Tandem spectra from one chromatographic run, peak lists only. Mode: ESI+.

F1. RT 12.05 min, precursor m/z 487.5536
strong (>30%): 345.3341 350.8347 369.0856 442.0218 443.1840 470.4048 471.1318 477.4604
medium (5-30%): 263.2719 274.1783 305.0847 322.1474 409.1472 427.1156 443.4355 445.5229 468.5532 469.0531

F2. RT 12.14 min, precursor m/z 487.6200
strong (>30%): 344.2927
medium (5-30%): 156.1469 230.1355 300.2216 301.2042 333.2341 335.2425 343.9560 345.2794 387.1559 407.4745 419.0220 427.1711 443.1959 444.3150 469.0902 469.3920 471.2505

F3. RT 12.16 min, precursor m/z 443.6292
strong (>30%): 425.3274 427.2917
medium (5-30%): 253.1735 256.1115 258.2739 319.0579 361.9906 381.2099 398.2797 407.2272 409.2894 411.1821 412.3492 424.0468 424.3214 424.9818 426.2627 432.7753

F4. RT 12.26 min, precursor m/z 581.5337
strong (>30%): 535.2469 545.2321 546.2314 563.2045
medium (5-30%): 273.1178 291.1133 327.2312 501.2948 517.2852 527.2822 536.2697 563.5580 564.1804
weak (<5%): 291.7102 502.2228 518.2563 519.2742 562.5901

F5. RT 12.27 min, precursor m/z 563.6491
strong (>30%): 545.2277 546.2219
medium (5-30%): 308.1485 327.2032 501.2708 502.2980 517.2740 527.2656 528.2675 535.2452 536.2166 547.2159
weak (<5%): 369.2640 475.2776 518.2422 519.2806 534.9517 545.7847

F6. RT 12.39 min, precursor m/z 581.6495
strong (>30%): 545.2386 546.2445 563.2239
medium (5-30%): 273.1349 343.2052 501.2463 517.2205 518.2676 519.3191 527.2083 535.2856 536.2592 537.3774 563.6671 564.1602
weak (<5%): 291.1104 344.2576 551.1508

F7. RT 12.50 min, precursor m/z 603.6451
strong (>30%): 515.3056 559.2875 560.2772
medium (5-30%): 269.1713 313.1716 349.1471 365.2319 516.2814 517.3845 541.2620 542.2825 543.2643 561.2740 585.1964 586.2258 587.2079
weak (<5%): 567.2336 569.2333

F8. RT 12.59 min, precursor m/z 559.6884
strong (>30%): 515.2841 516.2686 541.2714
medium (5-30%): 269.1402 313.1237 323.1427 365.2019 517.2958 527.1420 528.1194 542.2471
weak (<5%): 245.1607 259.0490 270.1838 366.2562 497.2911 523.2885 543.2496

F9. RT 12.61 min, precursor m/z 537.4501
strong (>30%): 247.1381 519.2677 520.2262
medium (5-30%): 176.9999 248.1398 301.2852 343.1662 372.1852 413.0395 501.3190 502.1504 521.0727
weak (<5%): 273.2457 315.2611 358.1471 369.2433 372.6921 518.8022

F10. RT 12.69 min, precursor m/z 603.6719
strong (>30%): 515.2816 559.2600 585.2150
medium (5-30%): 269.1579 313.1220 349.1940 365.1829 516.2994 517.2728 541.2648 542.3110 543.2720 560.2393 561.2114 567.2145
weak (<5%): 268.1868 314.1725 350.1695

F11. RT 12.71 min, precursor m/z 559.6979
strong (>30%): 515.2833 516.3062 527.1248 541.2751 543.1487
medium (5-30%): 268.9930 313.1290 323.1577 365.1287 366.2570 407.1995 409.2120 443.1791 513.1418 517.3159 528.1101 529.0770 542.2426

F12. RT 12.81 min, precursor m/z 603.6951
strong (>30%): 313.0902 559.2587
medium (5-30%): 269.0900 314.1419 349.1470 367.1992 515.2632 516.2452 517.2853 541.2889 542.2248 543.2239 560.2883 561.2602 567.3099 585.2125 586.2086 587.1937

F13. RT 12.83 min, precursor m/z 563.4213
strong (>30%): 545.1660 546.2262
medium (5-30%): 273.1212 327.1947 369.2426 475.2383 501.2445 517.2734 527.2526 528.2628 535.2463 544.3931 544.8215 561.4214
weak (<5%): 473.1176 502.2792 518.2426 545.5370

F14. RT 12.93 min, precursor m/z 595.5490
strong (>30%): 437.2347 551.2568 552.2374
medium (5-30%): 438.2594 553.2383
weak (<5%): 261.1292 323.0668 514.2432 577.2278

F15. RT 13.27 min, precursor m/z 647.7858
strong (>30%): 385.1950 441.2816 442.2652 591.2469
medium (5-30%): 290.9551 313.1951 338.1770 350.2724 557.2407 585.4413 592.3962 599.3365 601.0579 602.7432 605.4552 607.4164 626.6166 631.4789

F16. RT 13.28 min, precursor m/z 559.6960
strong (>30%): 349.1155 393.2562 396.1780 434.2173 515.2421 516.2195 525.2961 527.1523 541.1920
medium (5-30%): 213.0533 243.2426 401.2405 422.9904 490.2093 499.4489 517.1668 538.2313 540.5219

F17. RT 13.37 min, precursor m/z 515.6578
strong (>30%): 395.3215
medium (5-30%): 228.2745 230.2722 257.3087 313.2061 314.2825 396.2905 411.3079 435.2186 435.5345 436.3132
weak (<5%): 235.0755 256.0975 284.2245 347.0288 472.1156 496.2544 497.2067

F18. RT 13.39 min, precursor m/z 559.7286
strong (>30%): 439.3451 479.3581 515.2659
medium (5-30%): 239.0040 367.1864 440.3349 480.2801 516.2699 541.2405
weak (<5%): 391.1465 395.3132 434.1218 441.3003 471.1789 517.2033 527.0842 531.0833 542.2226

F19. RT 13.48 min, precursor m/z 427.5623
strong (>30%): 285.1310 409.2621
medium (5-30%): 243.0963 299.2278 301.1693 303.1526 309.2471 339.0811 341.2094 353.2633 369.2103 381.2009 391.2424 408.3155 410.2661
weak (<5%): 267.2165 315.1148 367.3028

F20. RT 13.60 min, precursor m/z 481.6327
strong (>30%): 313.1177 437.2956 438.3105
medium (5-30%): 259.0847 269.1111 295.1004 314.0657 331.1263 409.3271 439.2819 463.2653
weak (<5%): 199.0891 260.0829 332.2791 355.2092 464.2609 465.2688

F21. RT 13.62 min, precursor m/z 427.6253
strong (>30%): 285.1564 409.2823
medium (5-30%): 239.0938 267.1653 301.0942 303.1275 321.1602 325.1116 381.2990 383.2384 391.2682 410.3063
weak (<5%): 286.1320 309.3169 339.1979 363.2182 392.2505 408.2706

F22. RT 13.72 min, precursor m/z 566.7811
strong (>30%): 341.3438 387.2403 387.7079 388.2249
medium (5-30%): 342.2836 386.2220 388.6820 389.2179 415.2263 433.1685
weak (<5%): 255.0679 343.3078 358.8672 385.7154 489.1847 507.2920 510.2234 511.1970

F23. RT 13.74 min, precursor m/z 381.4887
strong (>30%): 173.0649 365.1684
medium (5-30%): 185.1782 201.1160 222.9904 227.2405 256.9285 267.1154 322.1844 338.1774 339.1815 341.1160 361.2104 361.9294 363.2720 364.2405
weak (<5%): 338.9898 352.6769

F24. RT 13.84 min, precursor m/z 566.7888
strong (>30%): 341.2660 387.2159 387.7106 551.3803
medium (5-30%): 327.1185 342.2691 359.2486 388.2163 425.1463 451.1146 507.3501 509.2411 521.2314 529.0649 533.2258 537.3631 547.2582 549.3008

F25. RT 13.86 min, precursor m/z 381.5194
strong (>30%): 125.1692 155.0216 171.0530 227.1353 237.1999 251.7719 271.2578 288.3032 316.7422 325.0851 335.2108 337.2952 338.3079 339.0715 339.3140 358.8356 363.1594 371.1156

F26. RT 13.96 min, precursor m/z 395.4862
strong (>30%): 269.1858 293.2070 311.1956 377.2865
medium (5-30%): 241.1525 251.1710 252.1795 253.2082 270.1996 271.1559 283.1408 297.2141 307.2012 308.1472 312.1957 325.2086 335.2350 378.3130

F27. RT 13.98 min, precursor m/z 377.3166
strong (>30%): 157.0908 159.0957 171.0618 197.1045 251.1436 253.1359 293.2001
medium (5-30%): 172.0763 183.0844 185.1163 199.1234 209.0950 211.1528 225.1501 237.1170 249.1316 294.2753 307.2267

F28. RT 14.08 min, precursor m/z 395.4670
strong (>30%): 251.1608 269.1666 293.2323 311.1877 377.3114
medium (5-30%): 227.1875 253.1619 271.2006 283.2012 294.2224 297.1884 307.2571 308.2069 312.2264 325.2409 335.3661 337.2306 378.2618

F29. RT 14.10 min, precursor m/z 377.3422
strong (>30%): 157.1169 159.1276 171.1571 249.1133 251.0936 293.1839
medium (5-30%): 185.0964 197.0661 211.1625 213.1294 223.1131 225.1681 237.1451 253.0846 263.1770 277.2054 283.2343 335.3392

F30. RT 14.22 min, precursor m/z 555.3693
strong (>30%): 222.0122 283.1529 298.3374 361.2274 371.1635 421.2448 449.1781 472.2511 509.2781 511.3141 512.1990 518.9734 519.3534 535.3843 536.3907 537.2964 539.4183
medium (5-30%): 313.1430

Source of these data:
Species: Fungi
Mass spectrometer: amaZon X
Preparation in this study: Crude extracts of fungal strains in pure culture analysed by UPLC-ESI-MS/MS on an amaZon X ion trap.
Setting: root endosphere isolate
Method: UPLC-ESI-MS/MS, amaZon X
Material: crude extract of pure fungal culture
Project: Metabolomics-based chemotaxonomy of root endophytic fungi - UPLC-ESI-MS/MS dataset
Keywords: Endophytes, Fungi
